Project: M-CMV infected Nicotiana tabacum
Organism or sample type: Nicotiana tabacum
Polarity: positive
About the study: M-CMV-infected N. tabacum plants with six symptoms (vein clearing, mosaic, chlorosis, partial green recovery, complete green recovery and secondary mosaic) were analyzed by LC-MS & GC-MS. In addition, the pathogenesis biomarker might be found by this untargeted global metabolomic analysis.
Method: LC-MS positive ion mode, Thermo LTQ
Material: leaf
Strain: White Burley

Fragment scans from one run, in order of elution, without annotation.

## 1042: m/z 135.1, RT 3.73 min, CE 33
134.9 100
89.0 44
106.9 2
116.1 1
102.9 1
117.1 1
101.9 1
104.9 1
90.9 1

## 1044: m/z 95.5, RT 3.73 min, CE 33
95.9 100
94.9 54

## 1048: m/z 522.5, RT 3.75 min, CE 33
329.3 100
504.5 46
505.4 24
330.2 22
503.4 19
192.1 16
328.3 10
331.2 6
193.1 5
313.4 4
227.3 4
458.4 4
325.3 4
457.3 3

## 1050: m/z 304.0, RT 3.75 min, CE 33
286.9 100
200.2 42
199.1 20
218.1 8
285.4 6
172.1 4
276.2 3
271.9 2
268.1 2
111.0 1
271.1 1
267.3 1
257.0 1

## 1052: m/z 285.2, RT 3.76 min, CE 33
267.2 100
268.2 32
211.1 31
266.3 24
147.1 19
253.0 15
223.1 14
201.7 9
251.9 9
249.1 8
276.2 8
257.1 8
255.0 7
229.2 7

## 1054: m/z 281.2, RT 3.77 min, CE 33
263.1 100
245.1 54
205.9 10
246.3 6
264.1 5
205.0 5
149.0 4
149.9 3

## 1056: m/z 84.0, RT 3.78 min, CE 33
83.8 100
82.9 3

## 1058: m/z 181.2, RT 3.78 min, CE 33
134.0 100
132.9 64
135.0 33
163.0 14
132.0 7
162.1 6
149.1 4
164.0 3
136.0 3
161.0 2
148.3 1

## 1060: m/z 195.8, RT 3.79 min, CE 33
164.0 100
163.2 37
177.0 8
178.1 7
181.8 4
179.0 3
134.0 3
135.0 2
167.1 2
180.6 1
132.9 1
150.1 1
168.1 1

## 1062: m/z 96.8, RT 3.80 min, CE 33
96.9 100
69.0 2

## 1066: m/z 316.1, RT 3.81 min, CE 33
299.2 100
298.5 16
297.3 6
271.2 6
270.3 3
283.3 3
245.2 2
284.2 2
269.2 2
165.1 2
258.5 2
212.2 2
273.1 1
287.3 1

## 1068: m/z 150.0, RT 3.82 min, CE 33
150.1 100
132.0 23
131.0 20
122.9 11
122.0 5
133.0 5
130.0 3
148.2 2

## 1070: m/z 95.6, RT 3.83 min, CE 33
95.9 100
94.8 78

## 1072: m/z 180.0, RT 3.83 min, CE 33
163.0 100
133.0 49
134.0 29
131.8 16
135.0 4
161.0 4
151.0 4
160.2 1
147.1 1

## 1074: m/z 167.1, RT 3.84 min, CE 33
134.8 100
149.0 26
121.0 24
149.9 23
120.0 16
147.8 10
153.0 10
138.1 6
139.1 5
167.1 5
84.0 4
123.0 3
106.8 2
124.1 2

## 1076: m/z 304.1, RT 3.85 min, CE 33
286.7 100
199.1 18
285.2 5
166.2 3
271.1 2
111.0 2
272.2 1
217.2 1
173.2 1
289.0 1
248.3 1
260.2 1

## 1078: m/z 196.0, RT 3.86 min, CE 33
163.9 100
163.1 16
150.1 6
177.1 5
178.2 5
181.7 4
179.0 4
167.1 3
134.1 2
168.1 1
181.1 1
135.1 1

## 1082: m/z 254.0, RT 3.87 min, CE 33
237.0 100
149.1 3
235.1 1

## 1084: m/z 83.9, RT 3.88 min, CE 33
83.9 100
83.1 6

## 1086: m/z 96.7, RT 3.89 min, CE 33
95.9 100
97.0 87

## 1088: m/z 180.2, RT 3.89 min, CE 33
133.0 100
134.0 88
163.1 68
132.0 22
135.0 16
162.2 15
161.1 6
148.1 3
151.2 2
180.2 2
152.1 2
147.0 2
145.1 1
137.0 1

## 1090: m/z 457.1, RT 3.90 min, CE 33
439.2 100
191.2 49
421.1 27
209.0 18
403.2 6
133.0 6
337.1 2
335.3 2
377.1 2
173.1 2
231.2 1
395.4 1
137.0 1

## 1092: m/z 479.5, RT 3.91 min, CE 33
435.3 100
436.3 23
289.1 11
460.4 10
393.3 9
330.3 4
417.4 3
329.3 3
461.5 3
271.2 3
394.2 2
231.2 2
375.3 2
459.3 1

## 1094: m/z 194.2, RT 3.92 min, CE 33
166.0 100
167.2 15
165.2 4
162.0 1
138.0 1

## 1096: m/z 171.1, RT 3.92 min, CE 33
88.9 100
153.0 13
71.9 12
152.0 7
142.0 6
124.0 4
125.0 4
143.0 3
139.0 3
134.9 2
111.1 1
156.1 1
112.0 1
137.9 1

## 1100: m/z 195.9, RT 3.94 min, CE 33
163.8 100
167.1 17
162.9 16
177.1 6
178.1 5
166.0 4
182.0 4
134.0 4
179.0 3
168.1 2
135.1 2
181.3 2

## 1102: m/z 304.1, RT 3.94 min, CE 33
286.8 100
199.2 16
285.1 15
286.0 7
198.6 2
111.0 2
257.2 2
268.4 1
269.2 1
270.8 1

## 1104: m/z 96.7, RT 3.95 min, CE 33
95.9 100
96.9 71

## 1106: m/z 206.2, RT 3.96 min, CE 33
189.0 100
171.1 2
187.1 1

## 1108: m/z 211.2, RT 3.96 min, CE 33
193.1 100
192.2 60
177.9 36
149.0 28
179.1 21
194.1 17
175.0 16
164.1 16
150.1 9
151.0 8
166.1 6
195.3 5
182.0 5
136.2 5

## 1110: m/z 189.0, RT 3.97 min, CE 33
171.0 100
188.9 7
155.9 2
172.1 1

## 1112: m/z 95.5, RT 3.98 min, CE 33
96.0 100
95.0 48

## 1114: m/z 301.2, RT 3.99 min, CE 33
133.0 100
134.1 72
270.3 7
271.3 7
283.1 1
135.1 1

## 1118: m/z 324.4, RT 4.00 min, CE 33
294.2 100
190.1 51
295.2 30
293.2 18
191.2 9
171.9 8
189.1 4
306.2 4
307.3 2
297.3 2
173.0 1
289.1 1
279.1 1

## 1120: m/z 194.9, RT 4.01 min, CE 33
163.0 100

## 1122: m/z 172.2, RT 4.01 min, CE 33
154.1 100
109.0 8
155.2 7
137.0 4
136.2 2
88.9 1
111.1 1

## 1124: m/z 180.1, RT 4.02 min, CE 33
133.0 100
134.0 98
163.0 77
132.0 25
135.1 17
162.0 12
161.0 9
148.1 4
151.1 3
180.1 3
146.9 3
152.0 2
95.0 2
123.0 1

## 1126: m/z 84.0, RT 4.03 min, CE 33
83.9 100

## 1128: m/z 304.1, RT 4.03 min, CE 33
286.9 100
199.1 17
285.6 8
286.2 6
111.0 2
271.3 1

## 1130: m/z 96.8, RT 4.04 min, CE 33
95.9 100
96.9 78

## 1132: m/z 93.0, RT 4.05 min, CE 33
93.1 100
60.8 18
71.7 1
74.9 1

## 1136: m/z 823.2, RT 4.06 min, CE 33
659.3 100
660.4 47
538.2 46
805.6 42
627.3 41
628.3 23
700.3 20
791.5 18
773.4 16
790.7 14
804.8 13
661.3 12
643.5 12
789.2 11

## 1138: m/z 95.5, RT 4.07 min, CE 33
94.9 100

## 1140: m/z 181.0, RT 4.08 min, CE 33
134.0 100
133.0 68
163.0 61
135.0 18
132.1 9
162.2 8
149.0 5
161.0 3
164.1 2
148.1 1
178.9 1
125.1 1

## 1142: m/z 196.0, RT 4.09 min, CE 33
163.9 100
163.1 34
177.1 5
178.1 5
134.1 4
181.8 4
179.0 3
135.0 2
167.2 2
149.9 1
149.1 1

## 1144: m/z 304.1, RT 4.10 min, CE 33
286.8 100
199.1 19
285.2 6
286.1 6
271.0 2
111.0 2
272.1 2

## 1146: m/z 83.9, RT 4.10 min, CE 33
83.8 100
54.9 1

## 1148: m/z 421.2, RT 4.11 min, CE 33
305.2 100
157.0 17
306.2 12
287.1 4
403.4 4
402.5 2
385.4 2
158.0 1
404.4 1

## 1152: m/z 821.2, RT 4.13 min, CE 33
659.3 100
627.5 43
803.6 26
641.4 23
303.1 6
789.2 6
583.5 5
285.2 3
599.6 2
494.4 1
657.2 1

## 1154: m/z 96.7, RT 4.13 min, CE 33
95.9 100
96.9 66

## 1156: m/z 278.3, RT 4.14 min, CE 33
233.2 100
234.2 19
117.0 17
90.8 15
104.9 15
191.0 11
155.2 11
205.0 5
149.1 3
179.0 2
192.2 2
218.0 2
207.2 1
117.9 1

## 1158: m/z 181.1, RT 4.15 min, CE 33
134.0 100
133.0 68
163.0 28
135.0 24
162.2 8
132.1 7
149.1 4
161.0 3
164.0 2
136.0 1
148.0 1

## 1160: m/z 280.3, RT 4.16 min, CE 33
234.2 100
204.9 17
233.4 16
117.0 12
105.0 10
91.0 10
192.2 8
235.2 8
117.9 7
156.0 7
106.0 6
149.0 6
92.0 6
155.1 5

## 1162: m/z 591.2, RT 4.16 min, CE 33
278.3 100
233.3 3

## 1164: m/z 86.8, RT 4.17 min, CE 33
86.9 100
68.9 1

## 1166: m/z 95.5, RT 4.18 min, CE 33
96.0 100
94.9 66

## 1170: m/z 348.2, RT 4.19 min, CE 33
331.0 100
313.0 12
209.1 9
227.1 3

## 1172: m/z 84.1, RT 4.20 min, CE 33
83.8 100
55.0 1

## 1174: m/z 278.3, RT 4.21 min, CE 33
233.1 100
234.2 19
149.1 19
117.1 16
90.9 14
205.0 14
105.0 13
191.1 11
155.1 11
204.4 3
261.2 3
235.3 2
203.0 2
179.1 2

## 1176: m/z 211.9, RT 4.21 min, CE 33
195.0 100

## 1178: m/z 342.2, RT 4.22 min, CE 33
325.1 100
326.2 2

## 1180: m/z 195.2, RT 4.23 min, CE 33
134.1 100
135.1 24
133.2 11

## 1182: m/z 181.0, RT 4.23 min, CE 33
134.0 100
133.1 94
163.1 37
135.1 23
132.2 14
162.2 8
149.0 6
161.0 3
164.1 3
148.0 2
152.1 1

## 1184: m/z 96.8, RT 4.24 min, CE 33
96.8 100
68.9 1
67.9 1

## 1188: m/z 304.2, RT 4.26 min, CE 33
286.8 100
199.0 15
285.4 7
111.0 2
288.2 2

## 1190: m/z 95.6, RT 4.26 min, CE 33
95.9 100
94.9 40

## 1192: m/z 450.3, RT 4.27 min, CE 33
433.4 100

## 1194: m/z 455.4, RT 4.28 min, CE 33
327.2 100
411.4 49
328.3 24
367.3 15
437.4 14
311.3 9
239.2 7
435.4 7
301.5 7
385.5 7
412.3 6
386.5 6
436.4 6
287.1 5

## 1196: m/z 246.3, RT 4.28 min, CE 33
228.2 100
106.0 16
229.2 15
88.0 13
101.9 12
202.3 5
184.1 1

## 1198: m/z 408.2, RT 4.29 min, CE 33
373.4 100
391.1 42
390.4 11
389.3 3
301.2 2
375.5 2
345.2 1

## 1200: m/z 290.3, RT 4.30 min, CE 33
228.3 100
229.3 13
272.3 11
273.3 2

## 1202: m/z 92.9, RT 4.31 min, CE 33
93.0 100
60.9 36
74.8 1
73.9 1
90.9 1

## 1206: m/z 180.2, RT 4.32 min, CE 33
134.0 100
132.9 83
163.0 44
135.0 18
131.9 14
162.2 12
160.8 6
148.1 2
151.1 2
180.1 2
152.1 1
149.1 1

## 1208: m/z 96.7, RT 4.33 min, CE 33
95.9 100
96.8 72

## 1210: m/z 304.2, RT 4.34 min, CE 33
287.1 100
199.2 20
286.4 18
285.6 10
272.1 2
111.0 2
269.1 2
271.1 1
284.7 1
267.3 1
135.0 1
258.5 1

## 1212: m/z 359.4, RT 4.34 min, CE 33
313.2 100
317.2 27
314.2 14
312.3 10
316.2 5
318.3 4
341.4 2
315.4 1

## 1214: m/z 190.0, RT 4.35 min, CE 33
173.0 100
172.3 13
171.1 6
156.9 3
162.1 2
158.0 1

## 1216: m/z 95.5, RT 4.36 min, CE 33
96.0 100
94.9 42

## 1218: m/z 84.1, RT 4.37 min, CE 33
84.0 100
83.0 5

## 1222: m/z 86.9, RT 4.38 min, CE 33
86.8 100
68.8 1

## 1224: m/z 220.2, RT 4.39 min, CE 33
203.0 100
185.0 2
201.2 1

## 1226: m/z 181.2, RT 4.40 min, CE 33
133.9 100
133.0 72
135.0 43
163.0 42
162.2 8
164.1 6
132.0 6
149.1 6
145.2 4
136.1 3
107.1 3
161.2 3
121.1 2
139.1 2

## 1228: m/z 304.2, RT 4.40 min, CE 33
287.0 100
286.3 28
199.0 22
285.3 6
269.1 3
111.0 2
272.0 2
267.3 1
284.3 1
273.1 1
257.0 1

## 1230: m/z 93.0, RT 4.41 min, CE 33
92.9 100
60.8 17
62.1 1
75.0 1

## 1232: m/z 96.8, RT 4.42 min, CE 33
96.0 100
97.0 59

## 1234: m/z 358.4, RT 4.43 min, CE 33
342.4 100
343.4 83
237.1 25
341.8 23
251.3 18
344.3 15
314.2 8
313.2 6
339.1 6
238.2 5
315.3 4
252.3 4
340.3 4
236.4 4

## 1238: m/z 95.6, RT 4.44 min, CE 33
95.8 100
66.9 1

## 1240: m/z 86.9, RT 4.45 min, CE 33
86.8 100
69.0 2
70.0 1

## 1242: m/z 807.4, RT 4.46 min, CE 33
775.5 100
613.5 29
645.4 15
684.4 5
652.5 4
490.3 2
757.5 2
522.4 1

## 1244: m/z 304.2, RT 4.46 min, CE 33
286.9 100
286.3 20
199.2 19
285.3 8
111.1 2
272.1 2
267.3 1
271.1 1
273.1 1
269.3 1

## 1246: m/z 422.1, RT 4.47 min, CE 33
387.3 100
405.1 23
404.5 5
231.1 1
333.3 1
403.4 1
